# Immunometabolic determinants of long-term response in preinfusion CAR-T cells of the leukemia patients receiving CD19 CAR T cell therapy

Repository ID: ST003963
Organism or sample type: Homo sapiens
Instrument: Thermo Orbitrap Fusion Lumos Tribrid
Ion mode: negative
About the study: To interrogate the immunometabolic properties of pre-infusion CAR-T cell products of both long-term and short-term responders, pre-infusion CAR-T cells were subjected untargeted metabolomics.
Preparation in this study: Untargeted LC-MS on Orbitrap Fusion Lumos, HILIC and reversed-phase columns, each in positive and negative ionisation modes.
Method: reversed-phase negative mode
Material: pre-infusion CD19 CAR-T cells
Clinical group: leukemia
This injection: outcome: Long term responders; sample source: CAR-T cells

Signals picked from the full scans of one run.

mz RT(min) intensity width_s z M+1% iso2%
325.8544 0.04 3.1e5 3 - - -
224.9090 0.04 2.9e5 2 - - -
187.9422 0.04 2.8e5 7 - - -
163.9291 0.04 2.6e5 3 - - -
499.7815 0.04 2.5e5 3 - - -
571.7104 0.04 2.2e5 2 - - -
240.9110 0.04 2.2e5 2 - - -
145.9420 0.04 2.1e5 11 - - -
362.8759 0.04 1.9e5 7 1 28 -
628.7208 0.04 1.8e5 2 - - -
324.8465 0.04 1.8e5 2 - - -
630.7212 0.04 1.3e5 2 - - -
306.8594 0.04 1.0e5 3 - - -
103.9204 0.04 1.0e5 7 - - -
364.7992 0.04 1.0e5 3 - - -
425.7797 0.04 9.2e4 3 - - -
194.9248 0.04 9.0e4 42 - - -
424.7842 0.04 8.4e4 4 - - -
148.9190 0.04 8.3e4 43 - - -
294.8697 0.04 8.2e4 7 - - -
351.8540 0.04 7.2e4 3 - - -
456.7931 0.04 7.0e4 3 - - -
412.7855 0.04 6.7e4 6 - - -
632.7188 0.04 6.7e4 2 - - -
312.8601 0.04 6.5e4 3 - - -
303.8617 0.04 6.0e4 3 - - -
479.7119 0.04 6.0e4 3 - - -
497.7861 0.04 6.0e4 3 - - -
501.7814 0.04 5.3e4 2 - - -
104.9282 0.04 4.8e4 5 - - -
306.8689 0.05 3.5e5 4 - - -
772.5804 0.05 3.3e5 3 - - -
305.8623 0.05 3.0e5 4 - - -
292.8693 0.05 2.8e5 4 - - -
386.8418 0.05 2.7e5 5 - - -
280.8692 0.05 2.6e5 4 - - -
486.7664 0.05 2.5e5 4 - - -
191.9242 0.05 2.5e5 4 - - -
698.6550 0.05 2.3e5 4 - - -
479.7913 0.05 2.1e5 3 - - -
667.6538 0.05 2.0e5 4 - - -
202.0995 0.05 1.9e5 6 - - -
699.6519 0.05 1.8e5 3 - - -
674.6559 0.05 1.8e5 3 1 26 -
671.6520 0.05 1.8e5 3 - - -
202.1021 0.05 1.8e5 4 - - -
670.6590 0.05 1.6e5 4 - - -
768.6382 0.05 1.5e5 4 1 24 43
264.8743 0.05 1.3e5 4 - - -
551.7271 0.05 1.3e5 4 - - -
147.9393 0.05 1.3e5 7 - - -
704.6485 0.05 1.3e5 4 - - -
202.1120 0.05 1.2e5 4 - - -
550.7288 0.05 1.2e5 4 - - -
405.7896 0.05 1.2e5 3 - - -
451.7921 0.05 1.2e5 3 - - -
474.7815 0.05 1.1e5 7 - - -
331.8644 0.05 1.1e5 4 - - -
218.8687 0.05 1.1e5 4 - - -
279.8614 0.05 1.0e5 4 - - -
263.8663 0.05 1.0e5 29 - - -
342.8250 0.05 1.0e5 6 - - -
115.0402 0.05 1.0e5 27 - - -
201.3519 0.05 9.9e4 4 - - -
434.8058 0.05 8.8e4 4 - - -
304.8569 0.05 7.6e4 3 - - -
260.8631 0.05 7.6e4 7 - - -
406.8109 0.05 7.4e4 3 - - -
339.8588 0.05 7.2e4 4 - - -
338.8404 0.05 6.7e4 4 - - -
376.8517 0.05 6.5e4 4 - - -
621.7106 0.05 6.3e4 6 - - -
332.8632 0.05 6.1e4 4 - - -
917.5148 0.05 5.9e4 4 - - -
600.7202 0.05 5.8e4 3 - - -
840.5683 0.05 5.6e4 3 - - -
319.8779 0.05 5.6e4 2 - - -
217.8611 0.05 5.5e4 8 - - -
423.7985 0.05 5.3e4 4 - - -
201.0716 0.05 5.2e4 4 - - -
316.8704 0.05 5.0e4 4 - - -
202.0962 0.06 2.8e5 4 - - -
179.9366 0.06 1.9e5 7 - - -
202.4732 0.06 1.9e5 4 3 48 -
404.8468 0.06 1.9e5 8 1 10 -
196.8953 0.06 1.4e5 8 - - -
201.6816 0.06 1.3e5 5 - - -
466.8151 0.06 1.1e5 12 - - -
105.9360 0.06 9.7e4 7 - - -
398.7604 0.06 9.3e4 6 - - -
620.7121 0.06 8.6e4 6 - - -
546.6897 0.06 7.6e4 5 1 29 -
475.7804 0.06 6.8e4 4 - - -
129.0559 0.06 6.5e4 51 - - -
100.9536 0.06 6.2e4 9 - - -
185.9337 0.06 5.7e4 6 - - -
178.2912 0.06 4.8e4 10 - - -
349.8675 0.07 3.4e5 8 1 14 8
136.9100 0.07 2.2e5 17 - - -
472.7611 0.07 1.9e5 7 1 20 44
298.8354 0.07 1.6e5 7 - - -
202.4750 0.07 1.6e5 4 3 57 -
544.6913 0.07 1.5e5 5 - - -
182.8971 0.07 1.4e5 15 - - -
106.9438 0.07 8.1e4 31 - - -
320.8868 0.07 7.4e4 19 - - -
138.9071 0.07 6.9e4 15 - - -
324.8352 0.07 6.4e4 8 - - -
114.0198 0.07 5.7e4 20 - - -
449.7928 0.07 5.5e4 9 - - -
252.8297 0.07 5.2e4 5 - - -
300.8323 0.07 4.6e4 7 - - -
121.9513 0.07 4.5e4 12 - - -
202.0548 0.08 1.7e5 4 - - -
146.9456 0.08 5.9e4 9 - - -
325.8335 0.08 5.8e4 11 - - -
178.2941 0.08 5.4e4 5 - - -
986.4994 0.08 4.9e4 3 - - -
152.0356 0.09 6.9e4 37 - - -
117.0558 0.09 5.4e4 50 - - -
188.9132 0.09 3.5e5 21 - - -
160.9182 0.09 1.8e5 14 - - -
231.8949 0.09 9.0e4 22 - - -
135.0450 0.09 8.6e4 23 - - -
322.8983 0.09 7.8e4 18 - - -
376.8176 0.09 7.8e4 11 - - -
259.8620 0.09 6.7e4 7 - - -
232.9028 0.10 2.1e5 21 - - -
141.0308 0.10 7.7e4 51 - - -
154.0149 0.10 5.5e4 40 - - -
332.8277 0.10 5.0e4 15 - - -
138.0198 0.11 7.6e4 49 - - -
202.0612 0.12 2.1e5 3 - - -
121.0297 0.12 1.4e5 53 - - -
115.0151 0.13 5.8e4 49 - - -
311.9752 0.13 4.7e4 16 - - -
127.0402 0.13 4.6e4 48 - - -
126.9052 0.14 2.8e5 6 - - -
599.7177 0.16 2.6e5 15 - - -
362.7843 0.16 7.4e4 15 - - -
149.0246 0.16 7.3e4 40 - - -
113.0245 0.17 8.9e4 53 - - -
127.0151 0.18 2.1e5 11 - - -
202.0472 0.18 7.3e4 19 - - -
123.0089 0.18 7.0e4 49 - - -
112.0154 0.18 5.2e4 43 - - -
143.0352 0.18 4.9e4 49 - - -
667.7053 0.19 6.2e4 14 - - -
166.0512 0.19 5.7e4 27 - - -
117.9288 0.20 2.3e5 6 - - -
601.7179 0.20 7.0e4 18 - - -
134.8655 0.21 2.4e5 17 - - -
297.8275 0.21 9.6e4 27 - - -
136.8631 0.21 8.2e4 18 - - -
452.7903 0.21 5.8e4 19 - - -
420.7898 0.21 4.7e4 17 - - -
457.7838 0.21 4.5e4 35 - - -
132.8681 0.22 3.0e5 18 - - -
455.7874 0.22 1.2e5 30 - - -
197.8911 0.22 8.5e4 21 - - -
494.7902 0.22 7.3e4 22 - - -
466.7944 0.22 6.4e4 23 - - -
170.8712 0.22 5.2e4 20 - - -
443.7581 0.22 5.1e4 15 - - -
111.0201 0.24 1.4e5 53 - - -
656.7156 0.24 6.9e4 20 - - -
246.8639 0.25 4.6e4 37 - - -
127.0151 0.26 2.0e5 42 - - -
521.7741 0.26 1.3e5 24 - - -
137.0358 0.26 8.5e4 53 - - -
116.0355 0.26 6.9e4 49 - - -
162.0423 0.26 5.9e4 49 - - -
128.0103 0.26 5.6e4 50 - - -
496.7891 0.27 7.0e4 41 - - -
137.0246 0.27 6.9e4 50 1 17 -
290.8539 0.28 1.2e5 37 - - -
201.6823 0.28 6.9e4 5 - - -
201.9987 0.29 4.6e4 15 - - -
162.8937 0.32 9.2e4 44 - - -
157.0258 0.33 4.9e4 49 - - -
511.7922 0.33 4.6e4 26 - - -
465.7872 0.33 4.5e4 29 - - -
126.9051 0.35 2.8e5 3 - - -
209.9267 0.35 6.7e4 36 - - -
205.9352 0.38 7.6e4 39 - - -
469.7814 0.39 1.6e5 41 1 17 -
128.0355 0.39 1.5e5 52 - - -
202.0580 0.39 1.4e5 10 - - -
239.9031 0.39 1.3e5 39 - - -
207.0505 0.39 5.2e4 46 - - -
523.7745 0.39 4.8e4 34 - - -
126.9052 0.40 2.7e5 4 - - -
131.0352 0.40 1.1e5 51 - - -
375.8438 0.40 1.1e5 35 - - -
199.9005 0.40 7.0e4 29 - - -
160.8929 0.40 7.0e4 43 - - -
129.0195 0.41 1.1e5 53 - - -
137.8992 0.41 6.2e4 29 - - -
159.8941 0.41 6.2e4 45 - - -
156.8951 0.41 5.9e4 43 - - -
197.9034 0.42 1.9e5 29 - - -
161.0458 0.42 1.2e5 51 - - -
163.9415 0.42 4.9e4 40 - - -
227.8944 0.43 2.0e5 29 - - -
407.7815 0.43 7.7e4 30 - - -
223.9021 0.43 4.8e4 28 - - -
112.9858 0.43 3.3e5 32 - - -
145.0509 0.43 1.2e5 52 - - -
202.0512 0.43 6.4e4 3 - - -
190.8888 0.43 6.0e4 44 - - -
348.8596 0.43 5.7e4 33 - - -
215.8685 0.44 2.7e5 25 - - -
217.8656 0.44 1.7e5 25 - - -
118.9270 0.44 1.1e5 18 - - -
159.0665 0.44 6.2e4 48 - - -
126.9052 0.47 2.9e5 5 - - -
135.9021 0.47 1.9e5 29 - - -
395.7809 0.47 6.1e4 37 - - -
224.9213 0.47 5.2e4 25 - - -
143.9357 0.48 5.3e4 39 - - -
233.1547 0.48 5.1e4 50 - - -
242.8875 0.49 6.2e4 22 - - -
257.9137 0.51 4.9e4 38 - - -
126.9052 0.53 2.6e5 8 - - -
157.8633 0.53 7.3e4 25 - - -
122.8943 0.53 4.9e4 25 - - -
159.8604 0.53 4.7e4 24 - - -
202.0469 0.54 6.9e4 12 - - -
198.9376 0.56 7.8e4 47 - - -
233.9309 0.57 2.0e5 39 - - -
500.7848 0.57 1.2e5 33 - - -
350.8585 0.57 8.0e4 33 - - -
123.9466 0.58 2.2e5 5 - - -
114.9342 0.59 2.1e5 23 - - -
118.9270 0.59 1.4e5 8 - - -
278.8534 0.59 6.1e4 43 - - -
202.0554 0.60 1.0e5 9 - - -
353.8561 0.60 6.2e4 23 - - -
127.8704 0.60 6.1e4 25 - - -
356.8306 0.60 6.0e4 22 - - -
309.8567 0.61 1.6e5 33 - - -
252.9163 0.61 1.6e5 27 - - -
171.9107 0.61 9.3e4 37 - - -
123.9466 0.62 2.2e5 6 - - -
118.9328 0.62 4.5e4 31 - - -
285.9087 0.63 7.2e4 40 - - -
114.9342 0.64 2.3e5 14 - - -
101.9412 0.64 9.7e4 36 - - -
259.8560 0.64 4.6e4 27 - - -
420.8413 0.67 1.6e5 28 - - -
378.7786 0.67 1.3e5 19 1 13 -
207.8364 0.67 1.1e5 21 - - -
125.8733 0.67 9.4e4 25 - - -
216.8537 0.68 1.2e5 25 1 17 -
205.8390 0.68 1.0e5 16 - - -
201.6824 0.68 5.9e4 4 - - -
262.8512 0.68 4.8e4 25 - - -
118.9270 0.69 1.5e5 12 - - -
311.8521 0.70 6.1e4 32 - - -
129.9365 0.74 3.1e5 22 - - -
119.9076 0.74 5.9e4 19 - - -
421.8371 0.75 9.8e4 6 - - -
100.9337 0.76 2.2e5 18 - - -
306.9086 0.76 1.9e5 6 1 13 35
163.8976 0.76 6.2e4 19 - - -
273.9109 0.76 6.0e4 6 - - -
147.9471 0.76 4.9e4 21 - - -
298.8840 0.77 7.2e4 4 - - -
246.8864 0.77 6.4e4 6 - - -
146.9614 0.78 1.0e5 7 - - -
434.8665 0.78 7.6e4 5 1 19 51
423.8367 0.78 5.6e4 6 1 23 -
347.8366 0.78 5.1e4 6 - - -
200.9545 0.78 5.0e4 6 - - -
389.8867 0.79 2.7e5 6 1 35 28
402.9166 0.79 2.2e5 6 1 29 26
289.9492 0.79 1.4e5 6 - - -
387.9407 0.79 1.4e5 4 - - -
156.9632 0.79 1.4e5 7 1 16 19
388.9375 0.79 1.2e5 4 1 27 12
320.8867 0.79 1.0e5 6 - - -
148.9499 0.79 1.0e5 7 1 15 46
405.8640 0.79 9.8e4 5 - - -
503.8669 0.79 8.5e4 4 1 45 44
184.9036 0.79 8.0e4 7 - - -
516.8971 0.79 5.3e4 4 1 51 -
375.8314 0.79 4.9e4 6 - - -
386.9395 0.80 2.8e5 5 - - -
230.9089 0.80 2.7e5 6 - - -
100.9337 0.80 2.1e5 3 - - -
466.8340 0.80 1.8e5 6 - - -
290.9486 0.80 1.5e5 6 - - -
418.8902 0.80 1.4e5 5 1 34 62
134.8948 0.80 1.1e5 16 - - -
231.9094 0.80 7.5e4 6 - - -
262.9302 0.80 6.0e4 4 - - -
246.9597 0.80 5.7e4 6 - - -
519.8443 0.80 5.5e4 4 - - -
535.8186 0.80 5.1e4 6 - - -
128.9681 0.80 4.9e4 6 - - -
175.9688 0.81 7.8e4 6 - - -
178.9781 0.82 2.3e5 4 - - -
132.9236 0.82 2.3e5 19 - - -
206.9720 0.82 2.2e5 5 - - -
343.8939 0.82 1.8e5 2 - - -
457.8744 0.82 1.4e5 4 1 29 29
118.9270 0.82 1.3e5 3 - - -
340.9466 0.82 1.2e5 2 - - -
102.9888 0.82 9.9e4 7 - - -
303.9129 0.82 8.2e4 8 - - -
356.9243 0.82 8.1e4 2 - - -
470.9045 0.82 6.4e4 4 - - -
116.9214 0.82 5.8e4 17 - - -
489.8252 0.82 5.1e4 2 - - -
341.9478 0.82 4.9e4 2 - - -
473.8511 0.82 4.7e4 4 - - -
408.9343 0.83 2.6e5 2 - - -
479.8686 0.83 9.4e4 2 - - -
320.8784 0.83 8.7e4 3 - - -
329.8388 0.83 5.0e4 2 - - -
326.9038 0.84 2.1e5 6 - - -
378.9187 0.84 2.0e5 3 - - -
242.9436 0.84 1.7e5 3 - - -
310.9314 0.84 1.4e5 3 - - -
117.0194 0.84 1.4e5 51 - - -
258.9160 0.84 1.1e5 3 - - -
200.9672 0.85 3.3e5 6 - - -
702.8793 0.85 3.1e5 3 1 21 20
439.8891 0.85 2.9e5 5 - - -
371.9015 0.85 2.9e5 6 - - -
507.8765 0.85 2.4e5 3 - - -
770.8668 0.85 2.4e5 3 - - -
446.9048 0.85 2.1e5 4 - - -
365.8882 0.85 2.0e5 5 - - -
514.8936 0.85 1.9e5 3 - - -
582.8809 0.85 1.8e5 3 - - -
650.8683 0.85 1.6e5 3 - - -
396.8922 0.85 1.6e5 5 - - -
598.8546 0.85 1.4e5 5 - - -
718.8562 0.85 1.4e5 3 - - -
575.8639 0.85 1.3e5 4 - - -
184.9165 0.85 1.3e5 5 - - -
786.8438 0.85 1.2e5 3 - - -
643.8514 0.85 1.2e5 5 1 49 -
838.8539 0.85 1.1e5 3 - - -
312.9432 0.85 1.1e5 2 - - -
433.8760 0.85 9.9e4 4 - - -
110.9702 0.85 9.3e4 3 - - -
569.8509 0.85 7.7e4 2 - - -
328.9044 0.85 6.9e4 3 - - -
398.8874 0.85 5.9e4 3 - - -
532.8669 0.85 5.7e4 2 - - -
600.8548 0.85 5.6e4 2 - - -
462.8794 0.86 1.7e5 5 - - -
546.8365 0.86 1.5e5 4 - - -
530.8663 0.86 1.3e5 4 - - -
274.8858 0.86 1.3e5 4 - - -
747.8707 0.86 1.2e5 3 - - -
849.8513 0.86 1.2e5 3 - - -
713.8776 0.86 1.1e5 2 - - -
410.8611 0.87 1.9e5 5 - - -
478.8485 0.87 1.8e5 5 - - -
781.8635 0.87 1.6e5 3 - - -
334.9249 0.87 1.4e5 3 - - -
682.8127 0.87 1.1e5 5 - - -
954.7624 0.87 9.5e4 3 - - -
917.8402 0.87 9.3e4 3 - - -
857.8384 0.87 8.2e4 2 - - -
126.9052 0.88 2.5e5 14 - - -
951.8346 0.88 1.9e5 4 - - -
614.8243 0.88 1.6e5 5 - - -
378.8891 0.88 1.5e5 4 - - -
446.8765 0.88 1.4e5 4 - - -
122.0249 0.88 1.3e5 50 - - -
290.9353 0.88 1.3e5 5 - - -
312.9178 0.88 1.2e5 2 - - -
734.8298 0.88 1.1e5 3 - - -
448.8921 0.89 2.3e5 4 - - -
380.9049 0.89 2.3e5 4 - - -
584.8675 0.89 1.8e5 4 - - -
516.8799 0.89 1.7e5 4 - - -
720.8437 0.89 1.6e5 4 - - -
805.8250 0.89 1.2e5 4 - - -
886.7745 0.89 1.0e5 5 - - -
1024.8118 0.90 3.2e5 2 - - -
1107.2949 0.90 2.8e5 2 2 96 -
1228.7755 0.90 2.8e5 4 - - -
1087.8102 0.90 2.4e5 2 - - -
1030.1374 0.90 2.1e5 2 - - -
877.3255 0.90 2.1e5 4 2 166 -
1070.4735 0.90 2.0e5 2 - - -
1143.7854 0.90 1.9e5 3 - - -
1155.7969 0.90 1.9e5 3 - - -
1206.4457 0.90 1.7e5 3 - - -
1223.4486 0.90 1.7e5 2 - - -
843.3307 0.90 1.6e5 3 - - -
1379.2457 0.90 1.5e5 2 - - -
1019.8210 0.90 1.5e5 4 - - -
821.8442 0.90 1.2e5 4 - - -
974.4978 0.90 1.1e5 2 - - -
